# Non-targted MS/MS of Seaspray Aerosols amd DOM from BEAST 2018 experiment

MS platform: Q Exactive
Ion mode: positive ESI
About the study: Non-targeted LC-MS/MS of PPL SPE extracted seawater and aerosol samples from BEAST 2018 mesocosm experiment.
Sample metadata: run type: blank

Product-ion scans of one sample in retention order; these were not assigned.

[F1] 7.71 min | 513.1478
142.9377 6
164.9196 4
321.2154 8
365.2040 100
401.1706 57
445.1599 42
467.1417 4

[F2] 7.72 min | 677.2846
171.1951 2
343.1294 98
357.1447 100
398.1672 3
525.6229 2
609.3361 3
615.6421 2
650.2555 2
677.2836 60

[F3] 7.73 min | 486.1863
142.9377 8
321.2145 9
365.2041 100
401.1709 54
445.1603 28

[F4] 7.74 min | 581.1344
142.9378 8
164.9189 6
321.2142 8
365.2041 100
401.1706 56
445.1604 54
445.2234 2
467.1422 12

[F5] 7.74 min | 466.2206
299.2347 6
325.2117 100
343.2223 42
357.1449 98
425.1307 4

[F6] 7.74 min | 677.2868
192.0186 2
310.0955 2
343.1293 93
357.1448 100
375.1586 3
398.1720 4
609.3379 3
677.2836 55

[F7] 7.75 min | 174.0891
92.0364 32
93.0441 1
94.0520 2
96.0311 1
106.0519 6
107.0470 2
110.0469 1
111.0546 5
132.0548 5
132.9638 1
133.0626 58
134.0704 2
136.0496 1
146.9967 2
147.0781 5
150.9743 16
165.0077 4
165.0524 1
174.0891 100

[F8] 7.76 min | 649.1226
90.9761 9
91.8670 3
140.9365 2
142.9378 8
158.9631 7
164.9191 7
176.1950 2
226.9498 4
321.2148 5
350.4130 2
365.2040 100
401.1703 53
445.1605 92
445.2232 5
467.1421 17
513.1531 4
522.3871 2
535.1346 3
565.0762 2
581.1334 9

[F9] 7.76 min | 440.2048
299.2331 4
325.2118 100
343.2223 30
343.2619 2
357.1447 21
358.1481 83
372.1638 11
399.1769 2

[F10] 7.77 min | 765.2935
91.8642 2
142.9380 4
164.9192 10
321.2155 7
343.1293 100
343.2217 2
357.1442 20
365.2038 48
384.1549 2
401.1711 31
423.1565 3
425.1324 8
445.1613 17
463.0797 3
467.1422 12
493.1208 4
685.3501 10
765.3036 6

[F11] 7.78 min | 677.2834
87.9190 2
91.8666 4
147.1610 2
215.7573 2
303.1318 2
343.1292 82
357.1449 100
398.1717 4
609.3299 4
677.2855 58

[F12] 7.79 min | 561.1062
90.9761 2
357.1448 100
398.1713 3
425.1317 26
493.1190 3

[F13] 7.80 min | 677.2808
196.1841 2
343.1293 74
357.1450 100
398.1698 5
597.3082 3
677.2850 61

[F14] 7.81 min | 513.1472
142.9377 7
164.9195 4
321.2141 8
365.2042 100
401.1709 55
445.1604 41
467.1417 3

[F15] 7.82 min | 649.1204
90.9760 13
114.0334 2
142.9377 9
158.9634 6
164.9196 6
226.9497 5
321.2154 8
365.2042 100
401.1709 61
423.1552 3
445.1603 88
467.1429 14
513.1470 3
581.1324 7

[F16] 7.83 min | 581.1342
142.9380 7
164.9196 6
321.2150 9
365.2041 100
401.1705 59
445.1600 52
467.1421 10

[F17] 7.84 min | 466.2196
299.2332 3
325.2120 63
343.2223 26
357.1450 100
398.1713 2
425.1287 4

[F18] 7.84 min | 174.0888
92.0364 34
93.0443 1
94.0519 1
96.0312 2
106.0520 6
107.0473 2
110.0467 1
111.0546 5
132.0547 5
132.9637 1
133.0626 64
134.0704 2
146.9971 2
147.0780 6
150.9744 18
159.0659 2
165.0076 5
174.0890 100

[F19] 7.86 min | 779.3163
91.8653 3
142.9377 3
164.9198 11
170.0995 2
321.2162 8
357.1449 100
357.1897 4
365.2041 32
371.1607 7
401.1714 26
445.1605 11
467.1417 12
477.0967 4
634.2561 3
669.7759 3
699.3647 15
779.3171 6

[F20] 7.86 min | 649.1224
90.9761 12
142.9380 9
158.9631 8
164.9197 7
164.9885 3
188.9119 3
226.9499 4
321.2145 6
365.2041 89
401.1704 56
445.1603 100
467.1416 20
513.1482 7
581.1361 8

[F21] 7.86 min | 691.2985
343.1301 8
357.1450 100
371.1600 11
398.1712 3
691.3000 37

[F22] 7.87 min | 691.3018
343.1304 8
357.1450 100
371.1602 11
375.1549 2
691.3002 42

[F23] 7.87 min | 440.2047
325.1730 2
325.2121 51
343.2222 16
357.1450 25
358.1485 100
372.1638 16
399.1762 4

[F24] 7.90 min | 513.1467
142.9379 6
164.9196 4
321.2155 9
339.2253 3
365.2042 100
401.1708 58
445.1603 42
467.1414 3

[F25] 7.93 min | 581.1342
87.0253 2
134.0099 3
142.9377 15
164.9200 7
185.1952 3
187.7816 3
269.0384 3
321.2144 8
339.4177 3
365.2044 100
401.1712 55
445.1605 46
452.6931 4
467.1421 11

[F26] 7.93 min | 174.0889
92.0363 34
94.0519 2
96.0311 2
106.0518 5
107.0470 2
110.0471 1
111.0546 6
123.9634 1
132.0547 5
132.9639 2
133.0626 57
134.0703 2
146.9967 2
147.0781 4
150.9743 29
159.0654 1
165.0074 6
165.0528 1
174.0889 100

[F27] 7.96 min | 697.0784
90.9763 5
158.9632 2
226.9502 3
357.1449 100
371.1626 11
425.1320 36
493.1195 17

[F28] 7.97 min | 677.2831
142.9383 3
144.0332 2
180.1899 2
216.8609 3
269.0132 2
286.0231 2
343.1291 93
343.1712 5
357.1450 100
398.1716 5
424.1992 3
677.2838 60

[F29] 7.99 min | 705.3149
357.1449 87
371.1605 100
398.1711 3
412.1862 3
705.3151 82

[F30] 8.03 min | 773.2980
357.1447 79
371.1604 91
398.1703 2
412.1870 2
705.3155 100

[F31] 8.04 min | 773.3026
357.1448 92
371.1604 100
398.1716 2
412.1872 2
705.3159 99

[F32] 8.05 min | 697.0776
90.9760 5
158.9633 3
357.1448 100
371.1597 4
398.1714 2
425.1318 34
493.1188 15

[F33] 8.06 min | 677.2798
91.8656 3
343.1293 96
357.1450 100
384.1541 3
398.1715 2
627.6238 2
654.6825 9
655.0206 4
672.5150 3
677.2818 54

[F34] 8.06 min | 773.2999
90.9761 2
91.8661 2
226.9499 3
357.1448 80
371.1605 88
398.1698 2
705.3159 100
718.1546 2
762.0872 2

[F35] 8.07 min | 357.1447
90.9761 14
91.8650 1
209.8526 1
220.9332 14
264.9229 1
288.9196 6
290.8453 1
302.3762 1
357.1448 100

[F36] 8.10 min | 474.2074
351.1253 4
387.1486 16
405.1593 100
410.1646 5
423.1696 15
428.1749 23
451.1927 2

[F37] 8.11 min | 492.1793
116.9711 6
191.0351 8
194.0221 3
201.0197 3
203.0350 7
205.0508 16
207.0300 6
217.0511 3
219.0662 4
221.0462 3
222.0536 3
232.0746 4
233.0815 4
246.0899 13
247.0976 16
260.1055 13
261.1128 4
288.1360 5
325.1659 5
348.1809 12
405.1149 7
405.1613 3
410.1241 8
423.1289 16
427.1396 4
428.1369 100
446.1470 91
451.1527 28

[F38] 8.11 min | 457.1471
91.0536 21
105.0693 3
121.9653 10
144.9810 2
265.0813 2
295.1368 3
313.1482 19
331.1590 31
336.1642 100
354.1747 9
375.0955 3
377.1901 9
416.1188 4
434.1311 45
452.1412 32
457.1473 12

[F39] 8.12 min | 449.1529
91.0537 3
131.0846 2
145.1004 2
178.9776 2
189.0352 2
203.0501 3
281.0962 3
283.1129 3
365.0841 5
381.0799 6
383.0949 12
403.1208 31
408.1255 8
421.1315 43
426.1370 100
444.1474 27
449.1526 17

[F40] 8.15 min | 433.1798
156.0815 3
232.9257 4
250.9374 5
257.0053 3
257.1623 3
277.0052 4
279.8744 3
351.1261 6
369.1387 4
378.1473 6
387.1489 44
396.1573 7
398.6567 5
405.1596 100
405.6533 3
410.1669 3
423.1696 19
428.1745 17

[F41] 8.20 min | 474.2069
351.1242 4
387.1486 16
405.1595 100
410.1646 5
423.1697 17
428.1752 23

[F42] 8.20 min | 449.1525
91.0540 4
189.0358 4
227.2111 3
248.9015 3
266.9090 4
281.0974 4
283.1145 5
361.0732 3
365.0837 3
379.0868 3
381.0806 10
383.0929 18
403.1206 31
408.1280 10
421.1318 45
426.1369 100
444.1475 31
449.1510 15
